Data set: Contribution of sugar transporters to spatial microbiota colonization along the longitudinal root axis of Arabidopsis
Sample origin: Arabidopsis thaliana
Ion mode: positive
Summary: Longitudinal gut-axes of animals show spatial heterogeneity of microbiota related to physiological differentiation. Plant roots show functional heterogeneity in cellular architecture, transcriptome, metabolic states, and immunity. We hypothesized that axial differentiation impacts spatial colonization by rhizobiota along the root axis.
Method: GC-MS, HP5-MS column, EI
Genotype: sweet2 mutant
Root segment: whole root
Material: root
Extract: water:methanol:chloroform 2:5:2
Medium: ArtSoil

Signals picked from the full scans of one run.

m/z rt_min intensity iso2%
464.3 14.75 2.3e4 -
174.1 14.80 5.6e4 -
156.1 14.80 3.3e4 -
317.2 14.80 3.6e4 -
154.1 14.82 2.6e4 -
319.2 14.91 8.4e5 15
205.1 14.91 6.0e5 11
73.1 14.91 5.9e5 -
147.1 14.91 4.6e5 10
160.1 14.91 2.8e5 6
217.1 14.91 2.4e5 -
103.1 14.91 2.0e5 9
157.0 14.91 1.0e5 11
129.1 14.91 1.0e5 -
133.0 14.91 9.0e4 8
117.0 14.91 8.1e4 11
229.1 14.91 7.9e4 -
189.1 14.91 6.5e4 -
204.1 14.91 6.5e4 -
233.1 14.91 4.0e4 -
307.1 14.91 3.7e4 18
89.0 14.91 3.7e4 -
191.1 14.91 3.3e4 11
277.1 14.91 3.1e4 -
131.0 14.91 2.7e4 -
201.1 14.91 2.7e4 -
219.1 14.91 2.6e4 -
230.1 14.91 2.4e4 -
235.1 14.91 2.4e4 10
291.1 14.91 2.8e4 -
305.1 14.91 2.6e4 -
218.1 14.95 8.9e4 -
244.1 15.01 3.0e4 -
205.1 15.01 2.8e4 -
374.1 15.07 7.0e4 16
332.1 15.09 5.3e4 -
205.1 15.09 2.2e4 -
73.1 15.10 8.8e4 -
217.1 15.11 3.2e4 -
281.0 15.13 4.6e4 18
221.1 15.13 2.7e4 14
217.1 15.17 3.0e4 17
204.1 15.33 1.4e5 9
73.1 15.33 8.6e4 -
217.1 15.33 6.7e4 14
191.1 15.33 6.6e4 9
73.1 15.55 1.6e5 -
292.1 15.55 1.2e5 15
217.1 15.55 8.6e4 14
319.1 15.55 8.2e4 19
205.1 15.55 7.3e4 -
305.1 15.55 5.4e4 -
333.1 15.55 4.5e4 19
103.0 15.55 3.5e4 -
189.1 15.55 2.4e4 -
313.3 15.63 8.0e5 7
117.0 15.63 6.9e5 4
73.1 15.63 4.2e5 -
132.0 15.63 3.6e5 -
75.0 15.63 3.1e5 7
129.0 15.63 2.7e5 -
145.1 15.63 2.3e5 -
131.0 15.63 1.1e5 -
328.3 15.63 7.9e4 7
201.1 15.63 7.7e4 7
133.0 15.63 7.7e4 -
69.1 15.63 5.2e4 -
285.2 15.63 4.5e4 7
269.2 15.63 4.3e4 29
116.0 15.63 3.7e4 -
83.1 15.63 3.5e4 -
95.1 15.63 3.2e4 -
97.1 15.63 3.2e4 -
187.1 15.63 2.9e4 -
185.1 15.63 2.7e4 -
98.1 15.63 2.7e4 -
81.1 15.63 2.7e4 -
159.1 15.63 2.5e4 7
243.1 15.63 2.4e4 11
143.0 15.63 2.4e4 -
134.0 15.63 2.1e4 -
259.1 15.94 4.5e4 11
189.1 15.94 2.4e4 -
258.1 16.00 1.7e5 6
73.1 16.00 1.0e5 -
159.1 16.00 6.5e4 3
243.1 16.00 4.7e4 7
129.0 16.00 2.1e4 -
218.1 16.05 3.4e4 -
217.1 16.10 4.5e4 -
361.2 16.11 2.8e4 17
204.1 16.12 9.6e4 9
305.1 16.24 3.7e5 15
217.1 16.24 3.7e5 9
147.1 16.24 2.6e5 10
73.1 16.24 2.4e5 -
318.1 16.24 2.0e5 -
191.1 16.24 1.8e5 9
265.1 16.24 8.2e4 16
204.1 16.24 8.2e4 -
129.1 16.24 4.3e4 -
133.0 16.24 3.9e4 10
320.1 16.24 3.8e4 7
432.2 16.24 3.7e4 -
103.0 16.24 3.3e4 -
367.2 16.24 3.2e4 23
291.1 16.24 2.5e4 -
205.1 16.24 2.2e4 -
319.1 16.24 8.8e4 -
433.2 16.24 3.2e4 -
221.1 16.26 4.7e4 15
355.1 16.26 8.4e4 24
281.0 16.26 4.3e4 17
207.0 16.26 2.6e4 13
319.2 16.43 3.5e4 16
205.1 16.44 2.1e4 -
337.2 16.86 2.5e4 -
79.1 16.92 3.4e4 -
333.1 16.97 4.6e4 17
67.1 17.05 2.4e4 -
111.1 17.05 2.4e4 -
341.3 17.05 9.2e5 8
117.0 17.05 7.7e5 4
132.0 17.05 4.5e5 -
73.1 17.05 4.4e5 -
129.0 17.05 3.2e5 -
75.0 17.05 3.1e5 7
145.1 17.05 3.0e5 -
356.3 17.05 1.3e5 9
131.0 17.05 1.1e5 -
201.1 17.05 1.1e5 -
133.1 17.05 1.0e5 -
69.1 17.05 6.6e4 -
313.2 17.05 5.9e4 -
297.3 17.05 5.1e4 -
83.1 17.05 4.7e4 -
97.1 17.05 4.3e4 -
116.0 17.05 4.0e4 -
185.1 17.05 3.6e4 -
95.1 17.05 3.5e4 -
257.2 17.05 3.4e4 8
187.1 17.05 3.4e4 -
98.1 17.05 3.2e4 -
81.1 17.05 3.2e4 -
159.1 17.05 3.1e4 7
71.1 17.05 2.6e4 -
143.0 17.05 2.6e4 -
134.0 17.05 2.6e4 -
202.1 17.07 3.8e4 -
243.1 17.09 3.0e4 -
299.1 17.09 6.2e4 15
227.0 17.09 5.0e4 -
315.1 17.09 3.9e4 25
211.0 17.09 3.6e4 -
191.1 17.09 2.3e4 19
183.1 17.12 3.1e4 -
128.1 17.12 3.0e4 -
414.2 17.12 1.9e5 17
242.1 17.12 6.2e4 -
156.1 17.12 4.1e4 10
325.1 17.12 2.7e4 -
333.1 17.19 4.9e4 -
103.0 17.19 2.8e4 -
73.1 17.29 6.6e4 -
355.1 17.29 6.4e4 24
429.1 17.29 6.3e4 -
221.1 17.29 5.0e4 13
281.0 17.29 4.1e4 18
218.1 17.38 2.6e4 11
315.1 17.82 2.9e4 16
299.1 17.83 2.5e4 15
73.1 17.91 9.8e4 -
387.2 17.91 6.0e4 21
247.1 17.91 2.8e4 11
217.1 17.91 2.7e4 -
315.1 17.91 2.3e4 15
160.1 17.91 2.1e4 -
299.1 17.92 7.8e4 15
73.1 18.24 8.9e4 -
221.1 18.24 6.3e4 13
281.0 18.24 6.3e4 20
355.1 18.24 5.9e4 24
429.1 18.24 5.3e4 -
503.2 18.24 2.7e4 -
217.1 18.25 2.3e4 12
191.0 18.25 2.1e4 19
318.1 18.55 3.0e4 16
315.1 18.55 2.3e4 19
204.1 19.01 6.3e4 10
217.1 19.04 3.0e4 14
361.2 19.10 2.2e4 19
217.1 19.10 2.1e4 -
73.1 19.12 7.9e4 -
355.1 19.13 9.3e4 24
221.1 19.13 7.3e4 14
281.0 19.13 6.7e4 19
429.1 19.13 4.5e4 29
295.1 19.13 2.2e4 19
503.2 19.13 2.1e4 -
186.1 19.51 3.6e4 7
